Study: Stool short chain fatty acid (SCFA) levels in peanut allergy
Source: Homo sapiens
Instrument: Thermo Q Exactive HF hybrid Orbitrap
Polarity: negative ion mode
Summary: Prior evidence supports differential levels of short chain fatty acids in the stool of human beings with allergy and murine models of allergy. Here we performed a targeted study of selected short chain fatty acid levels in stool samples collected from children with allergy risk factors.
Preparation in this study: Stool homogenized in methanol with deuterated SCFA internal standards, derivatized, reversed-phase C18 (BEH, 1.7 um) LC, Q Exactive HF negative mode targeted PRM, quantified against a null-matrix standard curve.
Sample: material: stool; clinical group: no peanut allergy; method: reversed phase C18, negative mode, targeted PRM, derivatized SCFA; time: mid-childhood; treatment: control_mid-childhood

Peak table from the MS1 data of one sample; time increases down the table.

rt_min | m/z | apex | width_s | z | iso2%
10.88 | 174.9142 | 1.1e4 | 8 | - | -
10.88 | 171.8309 | 7.6e3 | 8 | - | -
10.88 | 377.8439 | 6.3e3 | 10 | - | -
10.88 | 385.9391 | 5.9e3 | 12 | - | -
10.88 | 180.9293 | 6.8e3 | 20 | - | -
10.88 | 272.0445 | 6.6e3 | 2 | - | -
10.88 | 299.0632 | 6.4e3 | 2 | - | -
10.88 | 266.9478 | 5.5e3 | 2 | - | -
10.88 | 282.9535 | 5.1e3 | 4 | - | -
10.89 | 458.8619 | 6.7e3 | 15 | - | -
10.89 | 255.1212 | 6.2e3 | 2 | - | -
10.89 | 312.8589 | 5.6e3 | 6 | - | -
10.89 | 325.0804 | 5.3e3 | 11 | - | -
10.89 | 154.9896 | 4.9e3 | 4 | - | -
10.89 | 235.8619 | 8.4e3 | 10 | - | -
10.90 | 449.1503 | 1.4e4 | 3 | - | -
10.90 | 159.1018 | 5.7e3 | 30 | - | -
10.90 | 261.9197 | 4.8e3 | 7 | - | -
10.90 | 475.1752 | 4.7e3 | 5 | - | -
10.91 | 351.1240 | 9.8e3 | 3 | - | -
10.91 | 194.0898 | 6.9e3 | 4 | - | -
10.91 | 305.1185 | 8.4e3 | 2 | - | -
10.91 | 194.9052 | 5.1e3 | 12 | - | -
10.91 | 294.8852 | 5.0e3 | 1 | - | -
10.91 | 262.8513 | 6.1e3 | 2 | - | -
10.91 | 495.0987 | 5.1e3 | 3 | - | -
10.91 | 234.1579 | 4.7e3 | 9 | - | -
10.92 | 200.9190 | 6.0e3 | 22 | - | -
10.92 | 257.1759 | 6.3e3 | 7 | - | -
10.94 | 365.8892 | 7.1e3 | 5 | - | -
10.94 | 343.1397 | 5.2e3 | 3 | - | -
10.96 | 333.1298 | 1.0e4 | 2 | - | -
10.96 | 481.1459 | 6.9e3 | 2 | - | -
